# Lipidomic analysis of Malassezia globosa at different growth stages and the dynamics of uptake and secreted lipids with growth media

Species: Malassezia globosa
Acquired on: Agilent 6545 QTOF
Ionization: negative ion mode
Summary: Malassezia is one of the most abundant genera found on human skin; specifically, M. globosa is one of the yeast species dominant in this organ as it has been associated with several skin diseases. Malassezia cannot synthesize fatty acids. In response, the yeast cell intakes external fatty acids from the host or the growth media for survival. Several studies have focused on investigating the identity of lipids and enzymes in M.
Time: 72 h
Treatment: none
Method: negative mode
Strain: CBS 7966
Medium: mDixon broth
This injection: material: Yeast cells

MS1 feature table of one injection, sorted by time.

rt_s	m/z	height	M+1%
520	121.041	8.4e2	-
520	725.644	1.5e3	-
520	755.176	1.4e3	63
520	461.330	1.2e3	-
520	337.207	1.2e3	-
520	240.060	1.2e3	-
520	493.376	9.8e2	-
520	639.166	8.5e2	58
520	451.326	8.5e2	-
520	473.285	8.2e2	-
521	284.286	1.8e3	-
521	505.334	1.5e3	-
521	329.271	1.5e3	-
521	565.381	9.7e2	-
521	421.229	8.6e2	-
521	131.036	8.6e2	-
521	314.081	1.4e3	-
521	729.181	1.3e3	-
521	265.148	1.2e3	-
521	489.280	1.1e3	-
521	104.021	1.1e3	-
521	299.027	8.3e2	-
521	414.273	1.2e3	-
521	466.347	1.1e3	-
521	284.301	9.7e2	-
521	416.272	9.2e2	-
521	297.153	8.6e2	-
522	460.331	1.9e3	-
522	416.327	1.3e3	-
522	224.030	1.2e3	-
522	351.254	1.2e3	-
522	281.249	1.1e3	-
522	661.440	9.6e2	51
522	459.278	1.3e3	48
522	415.324	1.1e3	-
523	297.048	8.4e2	-
523	485.295	8.3e2	-
523	245.028	9.2e2	-
523	445.318	8.3e2	-
524	458.281	1.1e3	-
524	262.038	8.9e2	-
524	149.004	9.6e2	-
524	443.265	9.3e2	-
524	230.014	8.8e2	-
525	170.833	1.6e3	-
525	189.023	9.0e2	-
525	201.022	1.7e3	-
525	247.024	1.4e3	-
525	174.024	1.4e3	-
525	173.011	1.0e3	-
525	233.030	9.8e2	-
526	217.035	9.5e2	-
526	186.007	1.5e3	-
526	221.024	1.2e3	-
526	485.315	9.7e2	-
526	234.027	8.9e2	-
526	129.021	1.8e3	-
527	104.997	1.3e3	-
527	128.002	8.9e2	-
527	245.030	8.7e2	-
527	128.998	1.3e3	-
527	112.007	1.1e3	-
527	206.017	8.9e2	-
527	156.014	1.1e3	-
528	147.009	1.6e3	-
528	249.021	1.5e3	-
528	248.025	1.4e3	-
528	172.830	1.3e3	-
528	232.013	1.3e3	-
528	207.011	1.0e3	-
528	161.004	9.7e2	-
528	187.004	1.7e3	-
528	105.017	1.4e3	-
528	159.023	1.2e3	-
528	247.061	9.1e2	-
530	489.320	1.4e3	-
531	309.281	1.4e3	-
531	480.361	1.1e3	-
531	461.330	1.1e3	-
531	565.381	8.5e2	-
532	139.007	1.8e3	-
532	313.080	1.6e3	-
532	805.986	1.2e3	-
532	246.065	8.7e2	-
532	415.321	8.3e2	-
532	132.923	1.6e3	-
532	445.319	1.2e3	-
533	451.294	1.6e3	-
533	255.234	1.3e3	-
533	416.327	1.1e3	-
533	460.332	9.7e2	-
533	107.025	9.6e2	-
533	297.048	9.3e2	-
533	489.279	9.2e2	-
534	143.902	1.9e3	-
534	529.319	9.0e2	-
534	109.041	1.6e3	-
536	461.310	1.1e3	-
536	158.026	9.1e2	-
536	168.836	1.6e3	-
